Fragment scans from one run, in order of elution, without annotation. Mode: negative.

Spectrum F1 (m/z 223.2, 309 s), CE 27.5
strong (>30%): 205.1 223.1
weak (<5%): 179.1 203.1 83.0

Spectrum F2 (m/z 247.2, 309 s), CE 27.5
strong (>30%): 203.1
medium (5-30%): 149.1
weak (<5%): 229.2

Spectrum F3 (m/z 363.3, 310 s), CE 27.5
strong (>30%): 345.4 220.3 319.4 154.0 271.0 284.8 344.0
medium (5-30%): 229.0 248.3 346.1 114.9 173.2 213.0 155.2 233.1 205.1 262.3 207.6 349.2 333.1 302.2

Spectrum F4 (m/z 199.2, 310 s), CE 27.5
strong (>30%): 199.1
weak (<5%): 181.1

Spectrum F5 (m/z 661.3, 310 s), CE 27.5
strong (>30%): 433.3
medium (5-30%): 507.4 434.3 569.2 489.3 245.0 307.0
weak (<5%): 508.4 279.2 570.2 415.3

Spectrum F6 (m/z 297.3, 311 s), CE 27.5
strong (>30%): 185.0 279.2
medium (5-30%): 280.2 186.1
weak (<5%): 168.9 251.1 253.2

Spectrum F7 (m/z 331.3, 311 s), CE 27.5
strong (>30%): 313.2
medium (5-30%): 314.3 279.2
weak (<5%): 331.2

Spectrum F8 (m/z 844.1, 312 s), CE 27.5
strong (>30%): 782.5 723.5
medium (5-30%): 697.4 724.4 767.4
weak (<5%): 766.2 792.5 768.7

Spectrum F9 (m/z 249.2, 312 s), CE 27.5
strong (>30%): 205.1
medium (5-30%): 231.1 151.1
weak (<5%): 229.1

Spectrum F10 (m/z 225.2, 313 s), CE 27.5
strong (>30%): 225.2
medium (5-30%): 207.2
weak (<5%): 96.9 83.1

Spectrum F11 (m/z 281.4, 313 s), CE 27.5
strong (>30%): 281.2 263.2
medium (5-30%): 264.2 248.1 237.1 253.0 97.1 197.9 238.2 265.4 190.1
weak (<5%): 217.9 136.8 219.2 243.2 168.9 141.1 189.4 245.2 223.4 208.1 258.2

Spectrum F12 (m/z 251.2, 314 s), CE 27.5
strong (>30%): 206.2
medium (5-30%): 232.2 205.1 207.2 248.1
weak (<5%): 152.1

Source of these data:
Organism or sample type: Rattus norvegicus
Mass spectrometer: Thermo Q Exactive Orbitrap
Method: negative mode, reversed phase C18-PFP
Material: brain tissue
Sample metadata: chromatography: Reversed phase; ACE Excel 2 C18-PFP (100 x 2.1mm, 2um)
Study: Cocaine administration and withdrawal
Accession: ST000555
